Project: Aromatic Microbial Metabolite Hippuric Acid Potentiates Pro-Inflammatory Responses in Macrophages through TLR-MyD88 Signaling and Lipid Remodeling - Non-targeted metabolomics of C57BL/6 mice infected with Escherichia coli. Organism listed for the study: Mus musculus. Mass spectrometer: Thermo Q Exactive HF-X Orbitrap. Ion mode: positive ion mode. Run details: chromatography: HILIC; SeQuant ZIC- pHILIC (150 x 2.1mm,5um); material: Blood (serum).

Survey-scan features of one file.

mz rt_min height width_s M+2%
152.1284 24.45 4.0e6 15 -
190.1078 24.49 2.8e6 5 -
212.0905 24.49 2.8e5 60 -
61.0400 24.51 2.2e6 14 -
268.1548 24.53 1.2e5 238 -
141.1139 24.56 5.1e6 21 -
173.0813 24.56 1.4e6 24 -
105.0702 24.56 2.1e5 15 -
212.0898 24.56 2.0e5 82 -
132.0659 24.56 1.1e5 209 -
168.1235 24.58 5.5e6 7 -
194.0851 24.60 5.0e6 41 -
118.0866 24.60 2.9e6 21 -
318.1552 24.62 1.1e5 202 -
127.0757 24.64 3.3e5 18 -
204.1599 24.66 1.1e5 348 -
124.0972 24.70 2.7e6 15 -
61.0400 24.70 2.1e6 7 -
152.1285 24.72 4.3e6 15 -
149.1176 24.72 2.0e6 55 -
168.1236 24.73 5.5e6 7 -
59.0607 24.77 1.2e6 117 -
212.0908 24.81 2.2e5 15 -
105.0701 24.83 2.0e5 9 -
194.0851 24.87 5.3e6 15 -
190.1079 24.87 3.1e6 25 -
124.0972 24.87 2.8e6 38 -
217.1075 24.91 4.8e6 10 -
132.0658 24.92 1.2e5 41 -
217.1075 24.96 4.9e6 6 -
190.1078 24.98 3.1e6 5 -
61.0399 25.02 2.3e6 18 -
212.0995 25.02 3.5e5 10 -
105.0701 25.02 2.0e5 19 -
152.1285 25.04 4.0e6 26 -
194.0850 25.10 5.4e6 11 -
190.1078 25.10 3.1e6 6 -
104.0729 25.11 1.3e5 16 -
190.1078 25.15 3.2e6 5 -
152.1285 25.32 4.1e6 15 -
141.1138 25.34 5.4e6 56 -
212.1015 25.34 2.1e5 69 -
105.0701 25.34 2.0e5 16 -
61.0399 25.40 2.3e6 22 -
212.0907 25.40 2.5e5 15 -
61.0399 25.48 2.4e6 28 -
105.0701 25.49 2.2e5 20 -
190.1078 25.53 3.3e6 5 -
176.0921 25.55 1.1e5 47 -
152.1285 25.59 3.9e6 14 -
142.1109 25.66 1.1e5 73 -
173.0813 25.68 1.6e6 63 -
190.1078 25.76 3.5e6 17 -
173.0813 25.76 1.3e6 8 -
105.0699 25.84 1.8e5 7 -
